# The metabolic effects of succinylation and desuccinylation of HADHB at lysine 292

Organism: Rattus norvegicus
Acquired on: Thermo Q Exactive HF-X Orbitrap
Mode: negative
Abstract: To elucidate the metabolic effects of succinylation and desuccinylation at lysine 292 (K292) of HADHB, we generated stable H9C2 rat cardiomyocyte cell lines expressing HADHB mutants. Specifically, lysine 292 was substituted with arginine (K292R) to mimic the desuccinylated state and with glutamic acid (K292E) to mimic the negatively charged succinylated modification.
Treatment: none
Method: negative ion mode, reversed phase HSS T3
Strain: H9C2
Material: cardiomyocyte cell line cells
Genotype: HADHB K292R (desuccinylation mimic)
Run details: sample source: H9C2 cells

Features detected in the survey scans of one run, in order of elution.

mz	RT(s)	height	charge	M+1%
117.019	487	2.2e6	-	-
135.030	487	2.0e6	-	-
122.035	487	1.9e6	-	-
143.035	487	1.8e6	-	-
173.082	487	1.7e6	-	-
200.093	487	1.6e6	-	-
105.045	487	1.4e6	-	-
148.051	487	1.4e6	-	-
171.102	487	1.2e6	-	-
173.046	487	1.2e6	-	-
108.019	487	1.2e6	-	-
112.051	487	1.1e6	-	-
185.082	487	9.9e5	-	-
136.050	487	9.6e5	-	-
171.138	487	9.6e5	-	-
93.008	487	9.6e5	-	-
159.030	487	9.3e5	-	-
161.045	487	9.2e5	-	-
94.004	487	8.3e5	-	-
132.019	487	7.3e5	-	-
179.056	487	7.2e5	-	-
150.066	487	6.8e5	-	-
189.078	487	6.8e5	-	-
150.030	487	6.6e5	-	-
251.105	487	6.0e5	-	-
96.008	487	5.9e5	-	-
243.061	487	5.9e5	-	-
284.268	487	5.4e5	-	-
108.056	487	4.8e5	-	-
97.003	487	4.0e5	-	-
389.292	487	3.8e5	-	-
238.084	487	3.7e5	-	-
113.023	487	3.6e5	-	-
320.270	488	1.7e6	-	-
161.082	488	1.6e6	-	-
227.105	488	1.2e6	-	-
174.078	488	1.1e6	-	-
175.061	488	1.1e6	-	-
201.089	488	8.1e5	-	-
178.061	488	7.5e5	-	-
82.029	488	7.0e5	-	-
177.077	488	6.5e5	-	-
164.045	488	6.0e5	-	-
278.116	488	5.6e5	-	-
775.553	488	5.5e5	-	-
110.035	488	5.0e5	-	-
204.088	488	4.8e5	-	-
200.057	488	4.7e5	-	-
229.084	488	4.6e5	-	-
174.040	488	4.3e5	-	-
301.238	489	1.4e6	-	-
255.282	489	8.6e5	-	-
254.166	489	5.5e5	-	-
316.258	489	5.2e5	-	-
256.305	489	4.8e5	-	-
221.082	489	4.6e5	-	-
160.936	489	4.1e5	-	-
487.287	489	3.9e5	-	-
338.277	490	4.3e5	-	-
420.224	491	1.0e6	-	-
843.513	491	7.9e5	-	-
865.500	491	7.8e5	-	-
119.975	491	5.4e5	-	-
544.449	491	5.1e5	-	-
369.301	491	4.7e5	-	-
197.082	491	4.3e5	-	-
381.301	491	4.3e5	-	-
599.498	491	4.0e5	-	-
382.296	491	3.7e5	-	-
474.361	491	2.3e6	-	-
572.479	491	1.9e6	-	-
795.516	491	1.3e6	-	-
355.157	491	1.1e6	-	-
867.512	491	5.3e5	-	-
460.344	491	4.6e5	-	-
421.369	492	1.8e6	1	32
356.264	492	7.9e5	-	-
279.269	492	5.5e5	-	-
583.039	492	4.8e5	-	-
776.554	494	9.3e5	-	-
762.503	494	8.4e5	-	-
480.310	494	1.9e6	-	-
698.516	494	1.0e6	1	42
639.557	494	8.6e5	1	40
716.525	494	7.6e5	-	-
740.524	494	6.8e5	-	-
80.279	494	5.4e5	-	-
700.552	494	4.6e5	-	-
420.297	494	4.4e5	-	-
363.184	494	4.4e5	-	-
761.532	494	3.6e5	-	-
307.300	495	3.1e6	1	22
627.558	495	2.4e6	1	34
340.293	495	6.1e5	-	-
387.267	495	5.7e5	-	-
720.495	496	3.5e6	1	44
464.313	496	2.2e6	-	-
790.536	496	1.9e6	-	-
736.531	496	1.4e6	-	-
734.515	496	7.9e5	1	43
